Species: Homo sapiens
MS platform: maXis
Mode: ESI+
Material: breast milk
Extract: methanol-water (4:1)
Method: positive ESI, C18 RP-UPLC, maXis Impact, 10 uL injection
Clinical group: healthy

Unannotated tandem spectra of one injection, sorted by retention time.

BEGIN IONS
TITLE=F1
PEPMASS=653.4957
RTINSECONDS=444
174.986 2
206.017 2
217.123 3
231.013 5
280.119 3
311.190 3
317.187 2
321.239 5
322.243 3
325.235 48
326.234 11
329.202 2
337.105 4
338.113 3
350.252 2
351.251 100
352.254 19
353.260 3
355.207 3
373.220 4
474.579 3
622.034 6
END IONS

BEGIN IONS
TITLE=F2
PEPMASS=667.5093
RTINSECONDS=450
125.021 2
224.137 2
230.132 4
311.194 2
317.202 2
336.704 2
337.105 15
337.205 2
338.116 3
339.250 31
340.259 8
342.236 5
342.739 3
348.237 2
348.748 2
351.250 100
352.252 16
355.203 2
356.222 2
361.205 2
451.134 2
622.024 3
END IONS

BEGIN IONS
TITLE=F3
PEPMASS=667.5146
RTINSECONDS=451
113.025 5
135.117 5
136.116 5
174.966 4
311.185 6
334.867 5
335.187 4
337.106 29
338.115 5
339.249 50
340.268 6
348.233 8
351.251 100
352.252 20
353.255 5
359.206 5
367.191 11
371.974 4
381.249 5
441.245 4
609.222 5
622.028 19
END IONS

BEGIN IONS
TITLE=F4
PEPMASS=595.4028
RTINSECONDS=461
299.186 1
301.204 4
302.200 1
317.178 70
318.184 11
319.187 2
335.190 100
335.250 1
336.193 21
337.192 2
353.204 1
END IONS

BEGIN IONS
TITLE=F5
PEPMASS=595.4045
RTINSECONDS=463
99.043 1
212.050 1
281.041 1
301.201 2
317.179 64
318.184 14
319.154 3
319.215 2
335.190 100
336.194 22
337.176 3
337.220 2
339.179 2
341.161 2
353.213 1
358.194 2
481.893 1
END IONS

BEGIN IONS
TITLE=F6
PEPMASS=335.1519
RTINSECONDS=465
131.000 17
140.983 31
149.011 18
153.989 32
154.996 17
165.002 20
166.999 15
170.997 23
173.003 17
174.987 35
178.976 16
185.018 16
189.004 17
194.995 15
203.023 32
203.046 16
245.108 20
317.179 100
318.188 17
331.133 18
333.151 22
333.195 14
END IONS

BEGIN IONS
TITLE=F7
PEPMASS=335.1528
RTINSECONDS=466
79.053 20
140.984 32
149.061 17
163.005 24
165.005 18
167.001 22
169.017 15
170.994 27
174.989 18
177.020 23
178.977 23
179.009 15
183.003 20
185.007 19
187.008 18
189.007 26
197.013 28
211.037 14
215.036 14
223.037 21
317.178 100
318.190 18
END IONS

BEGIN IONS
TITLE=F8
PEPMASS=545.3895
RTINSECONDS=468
93.073 5
136.042 4
140.068 3
168.997 3
176.972 4
189.173 3
202.060 3
204.981 4
205.171 4
236.975 3
265.238 4
271.076 4
279.128 5
317.180 55
317.340 3
318.183 10
331.105 3
335.190 100
336.192 17
337.201 7
433.337 3
481.159 4
END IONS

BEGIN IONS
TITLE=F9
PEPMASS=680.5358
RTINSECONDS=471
112.027 4
223.049 4
231.143 15
331.216 2
350.258 23
350.758 9
351.261 2
353.266 100
354.269 8
387.243 2
405.252 1
END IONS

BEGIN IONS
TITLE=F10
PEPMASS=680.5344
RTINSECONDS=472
112.028 4
223.049 4
231.143 13
331.215 2
350.257 18
350.758 7
351.259 2
353.266 100
354.269 8
387.240 3
405.251 2
END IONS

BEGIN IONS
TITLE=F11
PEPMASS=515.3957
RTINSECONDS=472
109.101 7
112.028 47
121.034 14
131.001 8
149.011 13
167.024 25
185.033 9
223.049 100
231.142 54
232.151 10
295.187 13
313.200 8
313.229 8
331.216 55
332.223 10
349.230 8
350.226 9
350.259 22
350.757 9
387.242 13
388.246 10
405.249 29
END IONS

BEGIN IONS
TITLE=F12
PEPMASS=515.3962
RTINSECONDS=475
112.026 18
131.002 19
149.010 24
167.023 28
168.028 6
185.033 9
223.048 88
231.143 46
239.235 13
240.148 24
295.194 31
296.197 12
313.204 31
313.272 13
331.217 100
332.221 9
349.225 13
350.256 59
350.757 16
351.261 9
387.242 47
405.251 34
END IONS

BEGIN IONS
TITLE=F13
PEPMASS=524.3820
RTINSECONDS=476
173.012 19
205.002 26
208.994 23
221.009 26
238.022 18
239.235 34
241.019 44
311.165 25
313.274 100
314.276 28
347.186 39
367.196 39
369.192 26
387.205 34
402.217 24
403.217 61
405.214 98
407.208 64
423.225 22
447.221 19
461.243 23
479.248 22
END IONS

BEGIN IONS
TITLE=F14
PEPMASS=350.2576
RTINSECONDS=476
85.102 5
95.086 23
97.104 11
103.024 8
109.100 12
123.111 7
131.002 17
149.011 20
167.023 31
207.026 5
221.222 11
223.049 23
239.237 20
257.245 17
295.194 19
296.203 5
313.206 29
313.274 55
314.207 9
314.274 27
331.213 100
332.222 11
END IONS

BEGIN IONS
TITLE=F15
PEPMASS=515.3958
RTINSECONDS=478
112.028 23
131.000 17
149.012 12
167.021 35
185.035 5
223.048 86
231.142 53
239.238 5
295.195 10
313.205 30
313.276 12
314.211 8
331.215 100
332.221 16
349.229 15
350.257 38
350.761 23
351.258 13
387.241 33
388.241 9
405.252 21
406.262 5
END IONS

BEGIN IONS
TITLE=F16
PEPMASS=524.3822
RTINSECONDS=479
95.083 16
208.994 39
209.086 13
233.030 17
239.236 25
241.019 35
313.273 84
314.173 13
346.187 14
349.191 15
365.195 14
389.201 19
402.219 29
403.215 51
404.219 15
405.214 100
406.220 47
407.207 29
423.235 26
461.240 30
463.235 18
479.254 20
END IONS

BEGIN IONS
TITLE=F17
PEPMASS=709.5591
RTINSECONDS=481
184.071 3
353.266 100
354.270 23
355.273 2
363.274 1
377.270 3
379.282 69
380.287 18
381.290 2
END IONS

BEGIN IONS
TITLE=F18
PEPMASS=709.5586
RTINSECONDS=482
123.115 1
184.076 2
193.105 1
234.017 1
331.222 1
350.250 2
353.266 100
354.269 19
355.265 1
363.767 1
375.261 1
376.321 1
377.268 2
378.339 1
379.282 91
380.284 19
381.284 2
383.154 1
416.221 3
END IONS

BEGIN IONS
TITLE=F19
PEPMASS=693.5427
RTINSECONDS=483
109.098 18
223.045 21
239.234 26
240.149 17
241.021 19
313.273 56
314.282 18
350.257 59
350.767 17
353.265 28
363.264 100
365.105 24
365.264 34
387.201 19
387.237 26
405.211 24
406.217 26
407.214 46
408.214 27
461.242 19
481.250 27
691.530 33
END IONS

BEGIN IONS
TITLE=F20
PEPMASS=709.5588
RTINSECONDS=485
353.267 38
354.271 8
363.266 1
379.282 100
380.285 21
381.288 2
END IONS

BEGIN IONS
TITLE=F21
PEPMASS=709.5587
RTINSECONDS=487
184.072 2
353.267 36
354.271 6
355.273 1
363.264 1
379.282 100
380.285 20
381.289 3
END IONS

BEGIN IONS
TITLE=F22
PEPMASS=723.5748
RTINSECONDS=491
244.145 1
337.206 1
365.103 1
367.283 41
368.287 10
369.181 1
369.214 2
370.270 2
376.271 1
376.779 2
379.283 100
380.284 27
381.288 2
END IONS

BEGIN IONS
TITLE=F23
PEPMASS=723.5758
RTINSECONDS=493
184.074 3
243.048 1
266.254 2
337.288 1
339.281 1
353.265 2
357.232 3
359.253 1
365.103 4
365.145 1
365.268 1
367.283 43
368.285 9
369.209 3
369.293 2
375.240 1
376.272 2
379.282 100
380.286 21
381.292 2
413.231 1
506.370 1
END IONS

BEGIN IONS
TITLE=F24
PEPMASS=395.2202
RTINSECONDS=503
116.980 30
118.979 14
130.998 22
145.015 24
148.962 26
151.005 15
153.022 17
156.978 19
158.995 27
163.030 19
170.993 42
171.029 16
173.016 17
174.990 98
176.984 34
181.051 32
185.010 33
189.006 100
191.003 28
201.019 15
203.023 23
367.199 21
END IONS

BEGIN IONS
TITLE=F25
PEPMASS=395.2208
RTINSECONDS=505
116.973 16
131.002 15
140.989 12
142.999 11
149.010 11
153.022 13
156.982 16
160.976 15
170.995 50
173.010 29
174.990 100
176.987 21
181.052 13
184.983 14
185.012 21
189.006 60
191.004 13
191.022 19
199.028 16
207.069 12
313.167 28
331.179 14
END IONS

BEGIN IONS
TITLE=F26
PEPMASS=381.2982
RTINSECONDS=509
130.999 26
140.984 23
142.999 17
145.013 15
149.012 16
153.020 26
157.014 31
161.011 17
165.016 17
167.036 25
170.996 41
172.988 15
174.989 41
181.052 28
185.011 77
189.006 100
190.999 20
199.026 45
201.023 15
203.021 40
217.037 18
239.057 13
END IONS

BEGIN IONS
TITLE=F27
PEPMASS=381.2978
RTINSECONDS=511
130.998 21
132.997 20
142.998 21
145.015 28
149.010 28
151.009 19
153.021 33
157.012 36
161.010 28
170.994 41
171.031 18
174.990 63
175.026 17
176.985 36
185.010 100
187.005 45
189.006 98
191.000 29
195.066 24
199.026 38
203.023 45
205.014 19
END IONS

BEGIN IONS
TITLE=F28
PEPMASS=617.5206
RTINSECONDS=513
188.009 3
290.926 3
313.283 4
331.951 6
336.188 5
337.185 6
339.171 3
351.959 6
354.198 38
355.193 11
393.970 11
413.980 7
415.983 3
455.992 10
475.994 6
477.990 12
478.983 5
540.009 45
558.015 15
596.558 3
615.595 3
617.519 100
END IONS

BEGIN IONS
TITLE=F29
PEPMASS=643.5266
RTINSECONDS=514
107.014 3
171.019 3
184.073 6
184.107 3
229.003 3
272.033 2
293.115 2
341.303 4
359.237 2
377.232 3
392.296 2
409.806 2
489.361 2
504.314 2
550.090 3
605.568 2
641.439 4
641.938 5
643.525 100
END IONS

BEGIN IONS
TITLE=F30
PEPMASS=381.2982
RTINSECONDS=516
131.000 29
140.984 17
149.010 17
151.003 19
157.018 22
161.009 14
163.005 12
167.038 16
170.995 31
171.029 20
174.989 52
176.988 20
181.053 17
185.011 79
187.006 13
189.005 88
191.001 20
195.067 18
199.027 33
203.021 29
215.022 20
381.298 100
END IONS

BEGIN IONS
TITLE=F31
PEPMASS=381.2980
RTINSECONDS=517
130.999 48
140.983 32
151.005 19
153.021 26
156.981 26
157.015 36
161.008 32
170.996 35
172.991 24
174.990 71
176.988 26
181.052 22
185.011 74
187.006 33
189.005 100
191.000 21
199.003 18
199.027 28
203.024 36
213.040 29
217.039 18
381.297 84
END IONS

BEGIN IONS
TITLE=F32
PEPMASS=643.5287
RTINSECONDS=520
133.970 5
142.947 6
184.070 6
199.096 6
209.876 6
308.204 5
316.908 5
326.157 7
355.203 5
362.200 7
363.207 6
379.222 6
381.296 6
426.970 6
525.042 5
541.057 5
565.879 6
640.400 7
640.911 7
641.097 6
641.444 11
643.525 100
END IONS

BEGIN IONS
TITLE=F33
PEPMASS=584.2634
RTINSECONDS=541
137.133 3
146.109 3
156.098 3
226.112 3
227.125 3
241.095 3
253.101 3
271.144 3
286.131 33
287.141 3
298.131 4
299.139 100
299.212 3
300.142 12
301.142 3
335.014 2
353.243 3
374.152 3
441.313 3
523.245 3
558.019 7
584.270 5
END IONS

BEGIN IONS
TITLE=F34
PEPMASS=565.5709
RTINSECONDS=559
137.097 3
183.113 3
184.147 3
225.164 6
255.176 4
281.297 21
282.281 100
283.281 24
284.064 3
284.232 5
285.009 5
299.308 16
307.125 3
309.328 12
310.311 93
311.319 20
311.373 3
312.328 5
327.340 15
328.338 5
355.069 5
428.882 3
END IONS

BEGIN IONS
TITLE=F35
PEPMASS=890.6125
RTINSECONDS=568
93.074 3
95.088 3
122.058 3
123.118 3
172.100 4
216.056 3
234.053 28
235.059 7
267.268 3
308.106 2
341.304 3
541.527 2
574.345 3
603.538 100
603.629 2
604.538 35
605.535 5
836.582 10
836.720 3
837.594 10
838.585 3
888.535 2
END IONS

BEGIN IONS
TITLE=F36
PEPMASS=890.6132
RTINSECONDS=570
93.071 3
107.089 2
109.108 2
127.146 3
136.074 4
147.117 2
164.156 2
177.167 3
234.055 35
235.056 4
245.233 3
253.073 5
267.271 5
603.537 100
603.625 3
604.540 30
605.546 13
605.696 2
606.529 2
836.576 5
837.596 5
887.565 2
END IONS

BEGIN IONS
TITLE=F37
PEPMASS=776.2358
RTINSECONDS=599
223.065 36
224.063 10
225.039 17
233.174 8
281.053 17
285.007 27
286.016 9
299.060 62
300.062 14
341.016 16
355.072 100
356.070 21
357.069 9
359.031 57
360.025 11
371.101 40
372.108 9
373.103 15
415.038 18
429.089 18
431.090 14
445.112 8
END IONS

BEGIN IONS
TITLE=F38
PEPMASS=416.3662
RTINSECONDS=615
89.063 2
107.050 2
122.074 8
123.080 3
135.082 2
149.098 2
150.067 29
151.075 100
152.082 14
153.080 2
163.074 2
163.110 2
164.082 3
165.089 5
176.082 2
177.090 10
177.127 2
178.092 3
191.106 22
192.111 5
205.123 5
416.366 32
END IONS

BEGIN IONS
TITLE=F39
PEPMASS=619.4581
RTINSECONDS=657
245.938 4
247.203 6
289.950 5
329.960 4
331.954 8
351.962 10
352.942 6
353.961 7
373.975 4
393.968 20
395.959 6
413.974 12
415.976 12
455.990 21
456.994 4
457.987 4
475.993 19
477.002 4
477.994 25
540.007 100
541.006 10
558.019 45
END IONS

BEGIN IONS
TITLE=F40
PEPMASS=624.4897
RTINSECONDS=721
247.936 1
265.249 1
266.928 1
289.941 1
313.278 2
314.280 1
331.958 2
373.965 1
393.967 1
395.963 1
413.221 1
415.977 3
455.984 3
475.996 4
477.993 3
479.001 1
540.006 14
541.010 1
558.020 4
559.037 1
622.031 100
END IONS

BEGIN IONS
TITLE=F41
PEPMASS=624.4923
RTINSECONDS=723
351.957 1
393.971 3
413.977 2
415.969 1
455.988 2
475.992 3
477.990 5
478.990 1
540.006 11
541.007 2
558.017 3
622.030 100
END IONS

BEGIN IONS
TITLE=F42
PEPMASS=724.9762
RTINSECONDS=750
431.852 7
496.714 7
540.004 24
570.138 7
582.011 11
602.022 7
607.278 7
616.100 8
622.035 22
629.988 8
637.946 11
661.227 8
677.977 8
681.944 14
683.951 22
701.960 100
702.974 25
703.025 9
703.960 37
705.972 8
711.948 14
713.953 14
END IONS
